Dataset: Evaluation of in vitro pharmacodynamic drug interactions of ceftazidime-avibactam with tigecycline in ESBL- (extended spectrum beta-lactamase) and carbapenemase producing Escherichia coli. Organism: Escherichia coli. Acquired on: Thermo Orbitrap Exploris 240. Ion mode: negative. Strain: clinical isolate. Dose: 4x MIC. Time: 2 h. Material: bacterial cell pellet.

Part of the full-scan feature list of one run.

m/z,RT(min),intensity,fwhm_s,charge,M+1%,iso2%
174.829,8.02,1.8e6,7,-,-,-
259.816,8.02,8.0e5,3,-,-,-
176.826,8.02,6.6e5,7,-,-,-
261.892,8.02,5.2e5,3,-,-,-
263.890,8.02,3.8e5,3,-,-,-
190.859,8.02,3.5e5,3,-,-,-
167.837,8.02,3.2e5,3,1,12,102
299.866,8.02,2.9e5,3,-,-,-
297.869,8.02,2.9e5,3,-,-,-
365.896,8.02,2.7e5,3,-,-,-
367.893,8.02,2.7e5,3,-,-,-
192.856,8.02,2.0e5,3,-,-,-
253.827,8.02,1.5e5,5,-,-,-
199.849,8.02,1.4e5,3,-,-,-
369.890,8.02,1.3e5,2,-,-,-
202.029,8.02,1.2e5,58,-,-,-
261.813,8.02,9.5e4,5,-,-,-
301.863,8.02,8.9e4,4,-,-,-
178.823,8.02,8.0e4,6,-,-,-
171.831,8.02,6.1e4,7,-,-,-
182.989,8.02,5.5e4,55,-,-,-
186.864,8.02,5.1e4,4,-,-,-
265.886,8.02,5.0e4,4,-,-,-
125.899,8.02,4.7e4,56,-,-,-
175.828,8.03,1.5e5,6,-,-,-
242.967,8.03,9.1e4,26,-,-,-
244.965,8.03,6.3e4,29,-,-,-
199.851,8.03,5.5e4,3,-,-,-
235.974,8.05,3.1e5,50,-,-,-
202.026,8.05,2.5e5,57,1,20,-
236.971,8.05,8.3e4,52,-,-,-
105.990,8.05,7.2e4,57,-,-,-
61.018,8.06,1.9e6,3,-,-,-
217.003,8.06,1.7e6,57,1,6,2
146.966,8.06,1.5e6,3,-,-,-
203.023,8.06,2.9e5,56,-,-,-
250.982,8.06,9.5e4,2,-,-,-
319.008,8.06,5.0e4,3,-,-,-
162.940,8.07,3.3e5,2,-,-,-
68.014,8.07,6.6e4,58,-,-,-
231.036,8.07,4.6e4,10,-,-,-
89.024,8.08,6.6e5,43,-,-,-
94.965,8.08,5.6e4,12,-,-,-
158.989,8.09,8.7e5,3,-,-,-
142.975,8.09,7.7e5,3,-,-,-
187.010,8.10,7.8e4,56,-,-,-
352.214,8.11,2.0e5,6,1,17,-
85.030,8.11,8.1e4,8,-,-,-
251.059,8.11,8.0e4,7,-,-,-
328.901,8.11,6.6e4,6,-,-,-
134.944,8.11,5.9e4,7,-,-,-
266.074,8.11,4.4e4,8,-,-,-
142.975,8.12,8.6e5,3,1,3,7
352.945,8.12,4.3e5,5,1,9,21
221.031,8.12,3.8e5,6,1,7,9
127.001,8.12,3.0e5,10,-,-,-
119.017,8.12,2.5e5,8,1,5,-
450.922,8.12,2.3e5,4,1,12,32
254.968,8.12,2.3e5,5,1,7,14
132.947,8.12,1.8e5,8,-,-,-
336.971,8.12,1.7e5,6,1,12,14
179.038,8.12,1.6e5,7,1,10,-
434.949,8.12,1.3e5,6,1,14,21
221.155,8.12,1.2e5,6,1,17,-
159.965,8.12,1.1e5,6,-,-,-
266.079,8.12,9.5e4,9,1,17,-
235.122,8.12,8.6e4,6,1,13,-
548.899,8.12,7.8e4,6,-,-,-
412.958,8.12,7.5e4,7,-,-,-
532.925,8.12,6.3e4,6,-,-,-
338.198,8.12,4.9e4,7,-,-,-
61.018,8.13,2.1e6,6,-,-,-
299.002,8.13,1.6e5,9,-,-,-
134.047,8.13,1.3e5,14,-,-,-
314.980,8.13,1.0e5,9,-,-,-
623.573,8.13,8.3e4,6,1,48,-
396.980,8.13,7.9e4,6,1,22,29
338.930,8.13,7.1e4,4,-,-,-
426.878,8.13,6.6e4,6,-,-,-
595.542,8.13,6.3e4,5,1,41,-
204.124,8.13,5.7e4,7,-,-,-
320.997,8.13,5.3e4,8,-,-,-
436.907,8.13,5.3e4,4,-,-,-
307.068,8.13,4.7e4,5,-,-,-
238.994,8.14,1.1e5,8,-,-,-
179.038,8.15,1.5e5,6,1,11,-
196.995,8.16,9.4e4,12,-,-,-
83.025,8.17,6.8e5,13,-,-,-
180.924,8.18,9.3e4,26,-,-,-
73.030,8.19,2.8e5,8,-,-,-
328.169,8.19,5.7e4,7,-,-,-
162.940,8.20,2.2e5,9,-,-,-
132.868,8.21,4.5e5,4,-,-,-
61.018,8.22,2.0e6,3,-,-,-
136.863,8.22,1.2e5,6,-,-,-
215.033,8.22,7.5e4,43,-,-,-
202.988,8.24,6.0e4,55,-,-,-
61.018,8.26,2.0e6,7,-,-,-
146.966,8.26,1.6e6,5,-,-,-
241.031,8.26,5.2e4,42,-,-,-
155.874,8.26,4.5e4,27,-,-,-
136.863,8.27,1.3e5,38,-,-,-
179.038,8.30,1.0e5,4,-,-,-
250.982,8.30,9.5e4,40,-,-,-
146.966,8.32,1.8e6,4,-,-,-
61.018,8.33,2.0e6,3,-,-,-
73.030,8.33,3.1e5,7,-,-,-
91.030,8.33,6.4e4,39,-,-,-
61.018,8.34,2.0e6,4,-,-,-
179.038,8.35,1.0e5,2,-,-,-
278.001,8.36,5.0e4,38,-,-,-
146.966,8.38,1.8e6,3,-,-,-
179.038,8.38,1.0e5,4,1,9,-
176.826,8.38,8.1e4,5,-,-,-
173.831,8.38,5.3e4,6,-,-,-
127.001,8.39,2.7e5,8,-,-,-
61.018,8.40,2.0e6,6,-,-,-
172.832,8.41,1.7e5,6,-,-,-
171.834,8.42,9.4e4,7,-,-,-
176.826,8.43,1.1e5,2,-,-,-
167.837,8.44,4.7e4,6,-,-,-
86.000,8.45,1.0e5,59,-,-,-
61.021,8.45,4.7e4,4,-,-,-
174.829,8.46,4.0e5,9,-,-,-
179.038,8.46,1.0e5,6,-,-,-
168.836,8.48,1.4e6,10,-,-,-
73.030,8.48,2.9e5,8,-,-,-
171.834,8.52,1.1e5,5,-,-,-
201.113,8.52,7.5e4,6,-,-,-
61.018,8.53,2.1e6,3,-,-,-
127.001,8.55,2.7e5,15,-,-,-
179.038,8.55,1.2e5,6,-,-,-
125.901,8.55,8.0e4,56,-,-,-
356.172,8.56,9.1e4,34,-,-,-
176.826,8.58,1.9e5,12,-,-,-
171.834,8.58,1.2e5,6,-,-,-
175.828,8.58,4.6e4,26,-,-,-
195.855,8.60,1.9e5,28,-,-,-
168.836,8.61,1.6e6,20,-,-,-
172.830,8.61,1.2e6,29,-,-,-
174.829,8.62,5.2e5,18,-,-,-
160.842,8.63,5.7e4,23,-,-,-
179.038,8.64,1.1e5,7,-,-,-
199.849,8.64,6.9e4,27,1,21,-
61.018,8.65,2.1e6,15,-,-,-
132.868,8.65,5.0e5,14,-,-,-
167.837,8.66,1.2e5,23,-,-,-
210.932,8.66,6.6e4,37,-,-,-
163.841,8.66,4.9e4,16,-,-,-
165.838,8.66,4.6e4,18,-,-,-
174.827,8.67,2.1e5,18,-,-,-
176.826,8.68,1.7e5,15,-,-,-
173.831,8.68,1.3e5,27,-,-,-
169.834,8.68,1.1e5,20,1,19,-
197.852,8.69,2.1e5,28,-,-,-
61.021,8.69,5.4e4,4,-,-,-
61.995,8.69,4.4e4,17,-,-,-
162.839,8.71,5.6e4,23,-,-,-
155.002,8.72,3.0e5,5,-,-,-
235.954,8.72,4.8e4,33,-,-,-
146.966,8.73,1.9e6,8,-,-,-
208.935,8.73,1.4e5,35,-,-,-
91.030,8.73,6.3e4,16,-,-,-
132.868,8.75,4.8e5,4,-,-,-
60.017,8.75,9.1e4,4,-,-,-
121.944,8.76,6.8e4,40,-,-,-
94.981,8.77,5.1e4,35,-,-,-
132.868,8.78,4.3e5,2,-,-,-
127.001,8.78,2.9e5,10,-,-,-
286.912,8.78,5.5e4,35,-,-,-
61.018,8.79,2.0e6,3,-,-,-
146.966,8.79,2.0e6,4,-,-,-
123.902,8.79,1.7e5,57,-,-,-
136.892,8.79,1.0e5,20,-,-,-
134.895,8.80,3.0e5,22,-,-,-
194.906,8.80,1.0e5,21,-,-,-
165.020,8.81,1.9e5,28,-,-,-
61.018,8.82,2.0e6,6,-,-,-
174.829,8.82,4.0e5,3,-,-,-
134.866,8.82,1.4e5,15,-,-,-
116.929,8.82,9.5e4,24,-,-,-
329.153,8.82,6.0e4,33,-,-,-
89.024,8.83,4.5e5,8,-,-,-
132.868,8.85,4.5e5,4,-,-,-
236.953,8.85,6.2e4,18,-,-,-
119.947,8.86,1.7e5,40,-,-,-
158.939,8.86,1.7e5,38,-,-,-
89.024,8.87,4.4e5,27,-,-,-
232.925,8.87,5.6e4,14,-,-,-
83.025,8.88,5.7e5,4,1,3,-
626.547,8.88,7.8e4,3,-,-,-
328.169,8.88,6.4e4,3,-,-,-
355.188,8.88,6.2e4,2,-,-,-
221.031,8.89,2.2e6,2,-,-,-
116.973,8.89,5.1e5,2,-,-,-
85.030,8.89,4.4e5,2,-,-,-
222.030,8.89,1.7e5,2,-,-,-
715.511,8.89,1.3e5,20,-,-,-
266.074,8.89,8.6e4,2,-,-,-
251.059,8.89,6.0e4,2,-,-,-
674.476,8.89,5.4e4,59,-,-,-
325.185,8.89,5.0e4,2,-,-,-
299.006,8.90,2.3e5,6,-,-,-
375.179,8.90,1.1e5,3,-,-,-
745.501,8.90,4.6e4,2,-,-,-
61.018,8.91,2.2e6,4,-,-,-
656.996,8.92,2.1e5,13,-,-,-
225.995,8.92,1.4e5,6,-,-,-
770.495,8.92,9.5e4,4,-,-,-
61.226,8.94,7.9e5,3,-,-,-
472.004,8.94,2.5e5,13,-,-,-
364.979,8.94,2.4e5,9,-,-,-
627.018,8.94,1.1e5,13,-,-,-
118.970,8.95,3.5e5,8,-,-,-
768.020,8.95,2.6e5,9,-,-,-
492.990,8.95,2.3e5,8,-,-,-
440.998,8.95,2.1e5,5,-,-,-
117.258,8.95,1.4e5,3,-,-,-
772.996,8.95,1.2e5,4,-,-,-
701.022,8.96,1.5e6,8,-,-,-
116.973,8.96,8.7e5,12,-,-,-
567.006,8.96,5.3e5,10,-,-,-
838.545,8.96,4.3e5,4,-,-,-
280.979,8.96,3.8e5,11,-,-,-
608.991,8.96,3.5e5,7,-,-,-
879.545,8.96,3.3e5,7,2,113,-
872.036,8.96,2.9e5,6,-,-,-
831.035,8.96,2.8e5,8,2,83,-
790.033,8.96,2.4e5,6,-,-,-
554.007,8.96,2.3e5,9,-,-,-
690.993,8.96,2.2e5,9,-,-,-
605.004,8.96,1.5e5,4,-,-,-
891.024,8.96,1.3e5,4,-,-,-
82.003,8.96,1.2e5,4,-,-,-
879.044,8.97,1.7e6,6,1,22,-
61.226,8.97,1.3e6,5,-,-,-
838.042,8.97,1.2e6,4,-,-,-
143.992,8.97,1.0e6,17,-,-,-
362.982,8.97,9.8e5,8,-,-,-
485.003,8.97,5.6e5,12,1,24,-
783.025,8.97,5.3e5,8,-,-,-
70.338,8.97,4.8e5,6,-,-,-
365.032,8.97,3.5e5,15,1,24,-
727.018,8.97,3.1e5,6,-,-,-
76.256,8.97,2.6e5,7,-,-,-
276.992,8.97,2.4e5,8,-,-,-
79.449,8.97,2.3e5,5,-,-,-
731.011,8.97,2.2e5,9,-,-,-
96.757,8.97,1.9e5,6,-,-,-
401.042,8.97,9.4e4,4,-,-,-
619.019,8.98,2.2e6,8,1,20,6
209.004,8.98,1.5e6,8,-,-,-
444.985,8.98,6.3e5,9,-,-,-
526.988,8.98,4.1e5,9,-,-,-
358.995,8.98,3.1e5,8,-,-,-
797.543,8.98,2.8e5,5,-,-,-
509.021,8.98,2.6e5,7,-,-,-
850.022,8.98,2.6e5,5,-,-,-
446.982,8.98,2.2e5,6,-,-,-
574.993,8.98,2.1e5,12,-,-,-
528.985,8.98,1.7e5,6,-,-,-
76.256,8.98,1.4e5,4,-,-,-
483.045,8.98,9.9e4,6,-,-,-
756.039,8.99,4.2e5,6,2,63,-
128.005,8.99,3.9e5,9,-,-,-
345.016,8.99,3.3e5,13,-,-,-
702.025,8.99,3.2e5,6,-,-,-
420.060,8.99,3.0e5,6,-,-,-
738.999,8.99,2.7e5,10,-,-,-
502.063,8.99,2.2e5,5,-,-,-
375.016,8.99,1.8e5,7,-,-,-
127.997,8.99,9.2e4,8,-,-,-
225.024,9.00,3.9e5,7,-,-,-
305.038,9.00,3.1e5,8,-,-,-
141.025,9.00,2.9e5,6,-,-,-
865.028,9.00,2.7e5,8,-,-,-
387.048,9.00,2.5e5,7,-,-,-
529.038,9.00,1.9e5,11,-,-,-
155.033,9.00,1.7e5,11,-,-,-
584.066,9.00,1.6e5,5,-,-,-
636.010,9.00,1.2e5,10,-,-,-
141.021,9.01,1.5e6,6,-,-,-
174.051,9.01,5.8e5,5,-,-,-
447.035,9.01,5.3e5,11,-,-,-
649.009,9.01,3.3e5,11,-,-,-
427.019,9.01,2.5e5,11,-,-,-
338.057,9.01,2.5e5,6,-,-,-
381.010,9.01,2.3e5,15,-,-,-
457.019,9.01,1.9e5,3,-,-,-
809.021,9.01,1.8e5,8,-,-,-
170.044,9.01,1.6e5,4,-,-,-
196.994,9.02,5.0e5,6,-,-,-
141.023,9.02,4.3e5,8,-,-,-
141.009,9.02,2.2e5,10,-,-,-
463.013,9.02,2.1e5,14,-,-,-
523.001,9.02,1.8e5,11,-,-,-
545.015,9.02,1.6e5,13,-,-,-
410.988,9.02,1.4e5,10,-,-,-
403.001,9.03,5.6e5,13,-,-,-
390.001,9.03,4.0e5,10,-,-,-
92.048,9.03,3.9e5,9,-,-,-
88.040,9.03,1.7e5,9,-,-,-
605.004,9.03,1.4e5,4,-,-,-
375.179,9.03,1.3e5,9,-,-,-
621.023,9.03,1.1e5,2,-,-,-
611.040,9.04,1.2e5,4,-,-,-
282.976,9.04,1.1e5,3,-,-,-
448.037,9.04,9.7e4,6,-,-,-
481.983,9.04,7.0e4,5,-,-,-
283.029,9.05,4.3e5,22,-,-,-
266.078,9.05,1.5e5,3,-,-,-
263.013,9.05,1.1e5,4,-,-,-
854.998,9.05,7.1e4,4,-,-,-
141.024,9.06,1.3e5,7,-,-,-
241.081,9.06,1.3e5,6,-,-,-
388.985,9.06,1.2e5,3,-,-,-
307.998,9.06,1.2e5,6,-,-,-
225.995,9.06,9.7e4,5,-,-,-
330.999,9.06,4.7e4,2,-,-,-
61.018,9.07,2.3e6,10,-,-,-
610.988,9.07,6.6e4,6,-,-,-
470.988,9.07,6.2e4,7,-,-,-
244.055,9.07,6.1e4,3,-,-,-
156.912,9.07,5.0e4,7,-,-,-
140.995,9.08,4.3e5,4,-,-,-
320.997,9.08,3.5e5,17,-,-,-
170.092,9.08,1.0e5,95,-,-,-
770.494,9.08,6.9e4,8,-,-,-
305.098,9.08,5.2e4,5,-,-,-
714.507,9.09,2.7e5,14,1,49,-
159.078,9.09,2.6e5,4,-,-,-
85.030,9.09,2.5e5,3,-,-,-
686.476,9.09,5.8e4,11,-,-,-
236.105,9.09,5.8e4,7,-,-,-
324.112,9.09,5.6e4,4,-,-,-
595.542,9.09,5.4e4,4,-,-,-
449.033,9.09,4.4e4,3,-,-,-
688.492,9.10,9.0e5,13,1,37,8
119.017,9.10,6.5e5,19,-,-,-
179.038,9.10,5.2e5,19,1,6,-
702.507,9.10,4.5e5,14,1,40,-
716.523,9.10,3.9e5,10,1,38,-
352.213,9.10,2.2e5,8,1,26,-
266.074,9.10,1.3e5,4,1,28,-
235.121,9.10,8.8e4,9,-,-,-
728.523,9.10,8.1e4,4,1,43,-
282.102,9.10,5.4e4,6,-,-,-
221.031,9.11,2.1e6,4,1,6,-
307.068,9.11,3.2e5,4,-,-,-
662.476,9.11,2.5e5,9,1,45,-
222.030,9.11,1.9e5,6,-,-,-
367.089,9.11,1.8e5,4,-,-,-
297.244,9.11,1.2e5,108,-,-,-
660.461,9.11,9.7e4,9,-,-,-
253.145,9.11,9.4e4,19,-,-,-
303.034,9.11,8.9e4,5,-,-,-
742.539,9.11,8.7e4,8,1,46,-
388.074,9.11,8.7e4,4,-,-,-
719.486,9.11,8.3e4,9,1,69,-
251.059,9.11,8.1e4,9,-,-,-
453.126,9.11,7.7e4,3,-,-,-
747.517,9.11,7.7e4,7,-,-,-
167.033,9.11,6.2e4,4,-,-,-
61.018,9.12,2.2e6,3,-,-,-
141.041,9.12,2.5e5,2,-,-,-
140.995,9.12,2.4e5,4,-,-,-
323.045,9.12,2.3e5,4,-,-,-
493.085,9.12,1.0e5,3,-,-,-
361.055,9.12,8.9e4,6,-,-,-
86.000,9.13,8.3e4,196,-,-,-
141.039,9.14,2.4e5,4,-,-,-
235.974,9.14,1.3e5,120,-,-,-
136.863,9.14,4.7e4,6,-,-,-
83.025,9.16,5.5e5,7,-,-,-
91.030,9.16,5.2e4,9,-,-,-
140.994,9.17,2.4e5,8,-,-,-
73.030,9.18,3.8e5,27,-,-,-
328.169,9.18,5.8e4,16,-,-,-
61.018,9.19,2.1e6,6,-,-,-
141.041,9.19,1.3e5,4,-,-,-
129.976,9.19,1.1e5,8,-,-,-
111.020,9.20,1.1e5,176,-,-,-
626.547,9.20,7.3e4,19,-,-,-
83.025,9.21,5.8e5,8,-,-,-
204.068,9.21,1.6e5,11,-,-,-
293.029,9.21,7.4e4,19,-,-,-
355.188,9.21,6.5e4,16,-,-,-
168.003,9.21,5.4e4,13,-,-,-
61.018,9.22,2.1e6,2,-,-,-
207.042,9.22,3.2e5,9,-,-,-
137.105,9.22,1.5e5,499,-,-,-
202.029,9.22,8.7e4,163,-,-,-
122.065,9.23,4.9e5,5,-,-,-
142.020,9.24,9.3e5,2,-,-,-
76.032,9.25,5.7e4,14,-,-,-
123.902,9.26,1.6e5,503,-,-,-
140.995,9.26,8.7e4,6,-,-,-
61.018,9.27,2.1e6,5,-,-,-
142.020,9.27,8.7e5,6,-,-,-
158.989,9.27,5.8e4,69,-,-,-
